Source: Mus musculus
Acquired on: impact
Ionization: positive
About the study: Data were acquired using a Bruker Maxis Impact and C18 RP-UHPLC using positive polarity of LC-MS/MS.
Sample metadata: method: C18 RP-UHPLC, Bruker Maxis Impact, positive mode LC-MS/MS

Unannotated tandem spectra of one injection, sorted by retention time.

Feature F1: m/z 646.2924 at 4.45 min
536.234 (50), 554.246 (999), 555.254 (256), 556.247 (164), 572.260 (98)

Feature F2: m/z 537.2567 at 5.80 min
107.083 (88), 111.041 (26), 119.084 (912), 120.088 (75), 123.054 (999), 124.058 (75), 129.054 (69), 133.065 (70), 135.079 (520), 136.081 (87), 281.140 (54), 415.210 (49), 416.227 (25), 437.193 (34)

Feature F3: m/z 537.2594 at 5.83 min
107.083 (90), 119.084 (902), 120.088 (106), 123.054 (999), 124.057 (151), 129.053 (75), 133.063 (39), 135.079 (398), 147.064 (68), 281.136 (35)

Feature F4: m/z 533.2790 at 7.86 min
531.256 (39), 531.369 (57), 533.279 (999)

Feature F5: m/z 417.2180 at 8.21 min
98.975 (70), 116.985 (51), 135.000 (30), 175.107 (31), 309.185 (21), 325.216 (999), 326.220 (312), 327.224 (30), 399.186 (26)

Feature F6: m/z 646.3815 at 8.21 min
87.042 (11), 161.058 (222), 162.061 (20), 175.111 (75), 176.114 (11), 177.090 (49), 178.093 (11), 205.084 (39), 217.121 (999), 218.124 (160), 219.127 (17), 255.137 (26), 261.147 (533), 262.152 (100), 263.153 (14), 269.151 (44), 325.215 (921), 326.219 (237), 327.219 (27), 367.224 (69), 368.230 (21), 391.226 (25)

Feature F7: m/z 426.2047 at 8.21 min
286.035 (32), 325.217 (999), 326.218 (230), 327.226 (41), 338.093 (115), 339.096 (54), 340.093 (109), 342.096 (47), 358.072 (28)

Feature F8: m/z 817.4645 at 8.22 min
217.122 (38), 325.215 (151), 326.218 (63), 407.220 (36), 408.225 (31), 817.468 (999)

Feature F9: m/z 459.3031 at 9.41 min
235.051 (668), 236.057 (101), 291.114 (838), 292.119 (185), 347.179 (999), 348.181 (186), 403.241 (60), 404.243 (48), 457.350 (61)

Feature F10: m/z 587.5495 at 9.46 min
558.015 (123), 585.409 (41), 587.551 (999)

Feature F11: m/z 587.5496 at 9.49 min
587.550 (999)
